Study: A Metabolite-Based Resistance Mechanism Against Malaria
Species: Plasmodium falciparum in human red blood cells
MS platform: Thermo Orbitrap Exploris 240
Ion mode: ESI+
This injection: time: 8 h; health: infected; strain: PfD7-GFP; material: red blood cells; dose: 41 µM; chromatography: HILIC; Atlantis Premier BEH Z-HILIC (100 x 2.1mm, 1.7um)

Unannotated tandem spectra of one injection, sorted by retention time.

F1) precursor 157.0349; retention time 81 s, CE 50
strong (>30%): 58.7942 80.9558 40.3166 46.4056 55.6879 102.6705 48.2787 52.2672 53.0871

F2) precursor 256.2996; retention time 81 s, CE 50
strong (>30%): 256.3018 245.1443 130.4256 204.7192 148.5727 52.1548

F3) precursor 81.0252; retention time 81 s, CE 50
strong (>30%): 65.9935 63.0064
medium (5-30%): 42.0337 64.0142

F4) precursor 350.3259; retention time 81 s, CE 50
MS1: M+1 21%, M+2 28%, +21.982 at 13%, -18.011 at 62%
strong (>30%): 129.4727 56.4824 94.9875 72.3878 84.6046

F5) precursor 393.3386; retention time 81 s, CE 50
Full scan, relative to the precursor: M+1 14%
strong (>30%): 322.2529
medium (5-30%): 119.1301 262.7545 94.0383 128.1225 94.9274 85.0435

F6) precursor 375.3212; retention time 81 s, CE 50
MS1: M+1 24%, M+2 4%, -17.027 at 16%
strong (>30%): 297.4443 115.2930 85.9215

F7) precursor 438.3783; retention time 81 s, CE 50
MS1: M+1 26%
strong (>30%): 89.0600 72.1097 134.1400 153.6319 219.6585 135.4834 139.6708 113.7635

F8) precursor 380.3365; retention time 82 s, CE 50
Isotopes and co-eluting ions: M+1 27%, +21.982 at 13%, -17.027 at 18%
strong (>30%): 202.1763 60.7282 228.4194 77.4940

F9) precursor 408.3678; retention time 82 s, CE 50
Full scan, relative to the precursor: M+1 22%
strong (>30%): 90.5113 104.3185 101.1431 391.9134 161.4052 53.6534 68.2155 138.3062 66.6687

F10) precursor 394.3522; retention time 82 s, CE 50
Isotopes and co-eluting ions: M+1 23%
strong (>30%): 89.0600 394.3479 119.9947 51.9403

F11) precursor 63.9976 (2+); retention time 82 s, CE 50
strong (>30%): 49.4710 112.0661 99.1914

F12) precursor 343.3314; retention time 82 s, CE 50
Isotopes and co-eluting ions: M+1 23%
strong (>30%): 121.9631 77.5022 101.4518 332.6084 81.0728 81.6517 154.3880 151.7037 97.2117 99.3574

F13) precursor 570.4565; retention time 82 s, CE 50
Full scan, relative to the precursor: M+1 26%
strong (>30%): 512.3174 93.9529 396.1855 163.0902

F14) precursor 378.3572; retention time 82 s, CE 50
strong (>30%): 192.0395 157.0534 170.0769 126.0093

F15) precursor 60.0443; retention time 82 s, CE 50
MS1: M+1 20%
strong (>30%): 60.0443 43.0178
weak (<5%): 42.0337

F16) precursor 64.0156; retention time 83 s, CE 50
strong (>30%): 42.5635 51.0453

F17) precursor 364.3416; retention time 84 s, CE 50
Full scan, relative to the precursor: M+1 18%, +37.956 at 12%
strong (>30%): 82.6702 84.5722 260.4884 110.5738

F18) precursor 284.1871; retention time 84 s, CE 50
strong (>30%): 89.0596 92.8544 51.5544 149.6340 121.8278 94.3155 149.3644 76.1578 117.3320

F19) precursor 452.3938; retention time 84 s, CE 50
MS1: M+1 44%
strong (>30%): 89.0600 114.8728 51.9395 182.0406 338.8630 164.9057

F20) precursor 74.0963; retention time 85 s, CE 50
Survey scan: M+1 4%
strong (>30%): 74.0964
medium (5-30%): 46.0651

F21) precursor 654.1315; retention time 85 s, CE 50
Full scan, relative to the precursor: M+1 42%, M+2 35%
strong (>30%): 654.1324 501.1373 619.1647 560.1483
medium (5-30%): 500.1300 559.1406 499.1227 618.1592 485.1056 595.1191

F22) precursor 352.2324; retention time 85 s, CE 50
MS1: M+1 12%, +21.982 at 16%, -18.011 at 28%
strong (>30%): 76.2626 267.5210 58.7069 228.6318 91.2421 278.7325

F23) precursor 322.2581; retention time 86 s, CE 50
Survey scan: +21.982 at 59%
strong (>30%): 84.2538 78.4694 56.2680 69.6506 156.3819 154.4035

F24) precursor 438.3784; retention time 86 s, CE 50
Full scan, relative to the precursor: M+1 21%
strong (>30%): 89.0599 133.0863 70.9189 55.0553 316.0362

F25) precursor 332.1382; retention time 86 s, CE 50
strong (>30%): 91.0541 58.0651
medium (5-30%): 240.2685

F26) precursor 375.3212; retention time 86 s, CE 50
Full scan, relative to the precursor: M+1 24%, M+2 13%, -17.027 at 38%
strong (>30%): 337.0726 81.4108 116.3141 58.2896 51.1098

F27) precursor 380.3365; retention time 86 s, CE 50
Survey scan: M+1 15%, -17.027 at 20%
strong (>30%): 85.0237 274.7721 150.0394

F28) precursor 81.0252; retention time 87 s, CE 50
strong (>30%): 65.9935 63.0064
medium (5-30%): 42.0337 64.0142
weak (<5%): 48.9906 52.9522

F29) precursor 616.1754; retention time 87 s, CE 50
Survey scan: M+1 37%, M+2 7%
strong (>30%): 616.1757 557.1625 498.1495 497.1416
medium (5-30%): 483.1260 482.1186
weak (<5%): 468.1027 496.1338 481.1107 467.0954

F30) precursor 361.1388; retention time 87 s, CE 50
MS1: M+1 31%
strong (>30%): 94.3706 361.1358 90.7442 71.4696 67.1344 170.9266 81.9408

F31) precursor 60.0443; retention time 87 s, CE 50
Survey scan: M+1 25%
strong (>30%): 60.0444 43.0178
weak (<5%): 42.0338

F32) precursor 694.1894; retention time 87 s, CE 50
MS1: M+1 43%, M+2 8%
strong (>30%): 616.1757 557.1628 498.1495 497.1414
medium (5-30%): 483.1244
weak (<5%): 482.1194 468.1032 557.2748 557.0467 496.1340

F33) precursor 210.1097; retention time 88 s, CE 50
strong (>30%): 207.8563 63.5047 90.4479 49.5801 114.8401

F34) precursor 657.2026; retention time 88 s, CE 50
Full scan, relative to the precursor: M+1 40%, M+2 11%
strong (>30%): 498.1493 620.1671 265.1877 116.9987 94.0161

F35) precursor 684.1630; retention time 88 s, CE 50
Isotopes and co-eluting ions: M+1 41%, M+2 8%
strong (>30%): 521.1408 594.1645
medium (5-30%): 498.1509 656.1710 638.1514 229.2094 150.1740

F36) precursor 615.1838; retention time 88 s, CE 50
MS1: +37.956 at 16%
strong (>30%): 615.1835 497.1559 556.1697 496.1502
medium (5-30%): 482.1339 557.1632 498.1515 495.1445 481.1252
weak (<5%): 467.1105

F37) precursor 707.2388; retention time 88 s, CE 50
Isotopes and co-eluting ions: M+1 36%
strong (>30%): 302.9170 498.3560 517.9374 640.8318 99.1119 163.9608

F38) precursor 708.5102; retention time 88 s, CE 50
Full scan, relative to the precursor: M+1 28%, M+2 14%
strong (>30%): 327.0783 495.2640 551.3272 439.2009 383.1399 607.3929
medium (5-30%): 251.0468

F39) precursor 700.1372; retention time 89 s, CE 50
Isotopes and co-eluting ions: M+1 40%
strong (>30%): 610.1414 617.1808 497.1425 498.1512 177.0641

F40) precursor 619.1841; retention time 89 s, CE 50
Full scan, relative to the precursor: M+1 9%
strong (>30%): 619.1805 560.1691 501.1526 500.1516
medium (5-30%): 499.1502 498.1471 558.1644 485.1273 559.1690 486.1333

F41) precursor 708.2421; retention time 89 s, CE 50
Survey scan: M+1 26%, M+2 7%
strong (>30%): 495.2675 327.0780 551.3255 439.2026 383.1420
medium (5-30%): 607.3949 617.1823 618.0435 176.8257 314.2101

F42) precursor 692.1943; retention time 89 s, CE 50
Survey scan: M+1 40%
strong (>30%): 614.1808 555.1678 496.1536 495.1501
medium (5-30%): 557.1659 497.1374 616.1832 481.1286 135.9955 498.1536

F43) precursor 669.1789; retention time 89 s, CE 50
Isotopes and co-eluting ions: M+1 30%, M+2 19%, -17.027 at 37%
strong (>30%): 616.1755 557.1597 498.1484
medium (5-30%): 497.1391 385.4125 297.3143 462.8759

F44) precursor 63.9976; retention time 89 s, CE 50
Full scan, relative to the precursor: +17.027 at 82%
strong (>30%): 61.2992 51.3970 54.4439 45.2023 57.7891 41.7848 46.3107 49.6111 55.4380 58.0470

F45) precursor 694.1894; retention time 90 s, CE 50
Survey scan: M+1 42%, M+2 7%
strong (>30%): 618.1806 559.1685 498.1480 616.1780 499.1491 557.1606 500.1562
medium (5-30%): 497.1433 617.1807 485.1371

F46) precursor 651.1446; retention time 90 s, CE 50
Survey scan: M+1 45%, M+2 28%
strong (>30%): 615.1681 557.1611 497.1409 498.1487 483.1295 482.1187
medium (5-30%): 541.1324 542.1407 651.1451 556.1568

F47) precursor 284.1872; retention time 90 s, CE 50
strong (>30%): 89.0598 107.0365 142.8159 171.1413 93.0172

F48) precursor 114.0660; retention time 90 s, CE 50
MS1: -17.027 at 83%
strong (>30%): 114.0659 44.0495
medium (5-30%): 68.0499 54.0228 40.9221

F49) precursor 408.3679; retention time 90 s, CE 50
strong (>30%): 174.0088 246.1495 220.9502 52.6410

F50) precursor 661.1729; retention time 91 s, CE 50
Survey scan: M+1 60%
strong (>30%): 498.1500 557.1634 485.1425 544.1550 497.1424 616.1757 483.1265
medium (5-30%): 484.1343 543.1471 615.1624

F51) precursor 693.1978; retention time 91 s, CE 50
strong (>30%): 615.1848 556.1704 497.1537 496.1489
medium (5-30%): 616.1783 557.1660 498.1515 482.1348 555.1688 495.1415

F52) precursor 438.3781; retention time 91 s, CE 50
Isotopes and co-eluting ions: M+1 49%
strong (>30%): 89.0592 330.9766 60.7183 378.4964 86.9258 63.2105

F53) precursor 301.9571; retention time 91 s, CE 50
strong (>30%): 62.0186 129.4589 58.8362 117.0454 82.4084 61.0517 85.7387 70.7755

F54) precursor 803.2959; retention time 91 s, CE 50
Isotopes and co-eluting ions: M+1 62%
strong (>30%): 616.1764 557.1635 498.1496 497.1414
medium (5-30%): 483.1267 131.0605 482.1260 575.8553 529.1360

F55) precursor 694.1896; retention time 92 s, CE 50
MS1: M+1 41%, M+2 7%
strong (>30%): 617.1797 619.1848 558.1647 499.1516 498.1454 560.1669
medium (5-30%): 500.1552 616.1752 501.1590 559.1712

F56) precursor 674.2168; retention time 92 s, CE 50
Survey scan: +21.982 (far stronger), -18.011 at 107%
strong (>30%): 498.1500 617.1832 558.1620 499.1564

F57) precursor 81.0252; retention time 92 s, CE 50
strong (>30%): 65.9935 63.0064
medium (5-30%): 42.0338 64.0142
weak (<5%): 64.9856 48.9907 54.0336

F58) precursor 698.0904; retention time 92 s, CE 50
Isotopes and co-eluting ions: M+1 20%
strong (>30%): 518.1556 503.1263 618.1821 559.1682 500.1506
medium (5-30%): 496.1341 636.0901 582.0847 511.1573 499.1503

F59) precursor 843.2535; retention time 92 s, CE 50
strong (>30%): 616.1807 557.1650 498.1499 497.1451
medium (5-30%): 483.1194 97.9671

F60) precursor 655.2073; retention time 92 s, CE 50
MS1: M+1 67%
strong (>30%): 600.1725 272.1091 74.2027 76.2639

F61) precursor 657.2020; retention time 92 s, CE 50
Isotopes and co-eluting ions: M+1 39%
strong (>30%): 616.1756 498.1488 557.1613 497.1433
medium (5-30%): 483.1253 634.3516 232.8395 511.9175

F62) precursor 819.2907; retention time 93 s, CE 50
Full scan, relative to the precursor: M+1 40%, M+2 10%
strong (>30%): 616.1764 557.1628 498.1505 497.1420
medium (5-30%): 483.1274 468.1064 482.1202
weak (<5%): 469.1104 496.1339 616.0761

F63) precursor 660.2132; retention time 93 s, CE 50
strong (>30%): 616.1734 557.1655 498.1517 632.1697 497.1445 471.1282 614.1644 559.1434
medium (5-30%): 573.1604 514.1402

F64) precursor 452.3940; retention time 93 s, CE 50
strong (>30%): 89.0600 83.9480 59.9047 136.1373 148.0051

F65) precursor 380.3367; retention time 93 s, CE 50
strong (>30%): 133.6824 91.4634 228.4273 86.8938 59.5788 131.6258 66.7913 54.8798

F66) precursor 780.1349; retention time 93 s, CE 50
strong (>30%): 395.2534 627.4342 359.2440 523.3862 244.1370 360.9160

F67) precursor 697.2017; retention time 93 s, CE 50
strong (>30%): 617.1791 558.1652 499.1523 619.1837 498.1463 560.1718 500.1543
medium (5-30%): 501.1563 557.1683 618.1834

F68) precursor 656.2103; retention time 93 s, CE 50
strong (>30%): 189.7523 192.3595 194.7906 561.4568 100.0555 101.8067

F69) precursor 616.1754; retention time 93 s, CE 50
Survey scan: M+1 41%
strong (>30%): 616.1758 557.1628 498.1497 497.1418
medium (5-30%): 483.1261 482.1190
weak (<5%): 468.1015 496.1346 484.1345 469.1110

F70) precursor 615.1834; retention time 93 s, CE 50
strong (>30%): 615.1834 497.1562 556.1705 496.1503
medium (5-30%): 498.1498 557.1631 482.1327 481.1256 495.1445 467.1100

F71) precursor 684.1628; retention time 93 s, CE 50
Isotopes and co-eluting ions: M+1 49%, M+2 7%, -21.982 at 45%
strong (>30%): 521.1401 594.1668
medium (5-30%): 498.1485 656.1668 612.1785 638.1566 579.1453 562.1600 497.1443 557.1612

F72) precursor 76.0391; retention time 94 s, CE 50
strong (>30%): 76.0394
medium (5-30%): 60.3543

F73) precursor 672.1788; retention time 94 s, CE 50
strong (>30%): 498.1447 617.1778 558.1646 526.1650 142.1821 666.2750

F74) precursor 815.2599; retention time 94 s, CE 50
strong (>30%): 616.1757 557.1633 498.1495 497.1421
medium (5-30%): 483.1252 468.1003
weak (<5%): 482.1205 657.2053 747.3103 496.1359

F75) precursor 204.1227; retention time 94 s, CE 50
strong (>30%): 155.4395 61.1917

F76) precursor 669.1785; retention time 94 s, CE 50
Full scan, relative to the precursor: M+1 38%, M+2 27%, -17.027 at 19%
strong (>30%): 616.1762 557.1615 498.1513 497.1395
medium (5-30%): 468.1011 483.1243 394.7398 219.0869 119.1610 161.0590

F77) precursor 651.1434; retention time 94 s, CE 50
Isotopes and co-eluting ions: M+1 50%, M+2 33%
strong (>30%): 615.1653 497.1426 557.1658 498.1475 482.1191 483.1281 651.1468 542.1398
medium (5-30%): 592.1339 556.1531

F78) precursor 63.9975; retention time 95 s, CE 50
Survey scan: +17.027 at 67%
strong (>30%): 63.9977 46.9951
medium (5-30%): 42.0337 41.6043 43.2889 51.3651 62.1750 56.5574 55.4221

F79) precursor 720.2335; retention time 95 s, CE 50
strong (>30%): 616.1752 557.1625 498.1501
medium (5-30%): 497.1404 375.3342 483.1227 482.3280 479.7005 220.0982 528.1699

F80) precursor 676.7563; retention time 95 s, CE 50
strong (>30%): 300.4072 186.5665 291.8528 71.8240

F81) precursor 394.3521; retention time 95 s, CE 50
strong (>30%): 174.8443 225.8529 50.9487 92.9562

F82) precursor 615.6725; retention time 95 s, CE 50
strong (>30%): 557.1620 498.1490 497.1420
medium (5-30%): 483.1257 482.1186 496.1405 468.1019 556.1682
weak (<5%): 481.1115 467.0950

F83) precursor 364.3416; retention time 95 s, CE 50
strong (>30%): 197.0029 245.0593 294.2836 120.9126 97.9379

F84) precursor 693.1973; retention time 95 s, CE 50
strong (>30%): 615.1837 556.1708 497.1555 496.1510
medium (5-30%): 616.1753 557.1635 498.1506 482.1298 495.1451 555.1728

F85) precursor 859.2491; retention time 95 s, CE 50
strong (>30%): 616.1766 557.1630 498.1497 497.1415
medium (5-30%): 483.1260 558.1674 617.1829
weak (<5%): 615.1786 496.1423 556.1704

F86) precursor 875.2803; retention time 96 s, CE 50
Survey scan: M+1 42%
strong (>30%): 616.1755 557.1627 498.1502 497.1403
medium (5-30%): 483.1225 386.0324

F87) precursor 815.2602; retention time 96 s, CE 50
strong (>30%): 558.1741 499.1570 629.6867 379.8159

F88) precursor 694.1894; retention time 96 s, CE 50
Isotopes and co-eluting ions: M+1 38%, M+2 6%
strong (>30%): 616.1757 557.1627 498.1496
medium (5-30%): 497.1413 483.1259
weak (<5%): 482.1198 468.1016 657.1970 484.1337 496.1342

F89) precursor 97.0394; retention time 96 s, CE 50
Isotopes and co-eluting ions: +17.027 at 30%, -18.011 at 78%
strong (>30%): 97.0396
medium (5-30%): 69.0447

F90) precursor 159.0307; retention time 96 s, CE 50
strong (>30%): 60.5555 82.1730 44.7118 71.5711

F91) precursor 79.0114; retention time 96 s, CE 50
strong (>30%): 63.9977 61.0106
medium (5-30%): 42.0338 62.0184
weak (<5%): 62.9898 46.9950

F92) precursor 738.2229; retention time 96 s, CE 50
strong (>30%): 152.0307 439.7905 115.1477 108.1160

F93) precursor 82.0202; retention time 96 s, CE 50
strong (>30%): 82.0203
medium (5-30%): 64.0097 66.9968

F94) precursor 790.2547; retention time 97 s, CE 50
strong (>30%): 557.1658 498.1517 616.1807 186.8857 87.0598 96.9674

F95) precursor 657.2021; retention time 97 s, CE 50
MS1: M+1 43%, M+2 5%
strong (>30%): 616.1768 557.1617 497.1401 498.1569
medium (5-30%): 85.9750 205.8207

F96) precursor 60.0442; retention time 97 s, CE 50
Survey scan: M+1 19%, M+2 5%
strong (>30%): 60.0444 43.0178
weak (<5%): 42.0338

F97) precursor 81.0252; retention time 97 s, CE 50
strong (>30%): 65.9935 63.0064
medium (5-30%): 42.0338 64.0142
weak (<5%): 64.9856 48.9907 61.0107

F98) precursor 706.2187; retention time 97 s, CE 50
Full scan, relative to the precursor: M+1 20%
strong (>30%): 617.1773 558.1648 260.4634 95.1871 159.2488 117.1536

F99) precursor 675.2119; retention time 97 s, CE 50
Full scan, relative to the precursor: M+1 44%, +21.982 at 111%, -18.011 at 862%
strong (>30%): 499.1552 617.1911 558.1693 529.9081 244.7515

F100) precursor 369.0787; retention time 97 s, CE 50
strong (>30%): 59.6706 347.6619 318.0686 52.6292 70.0205
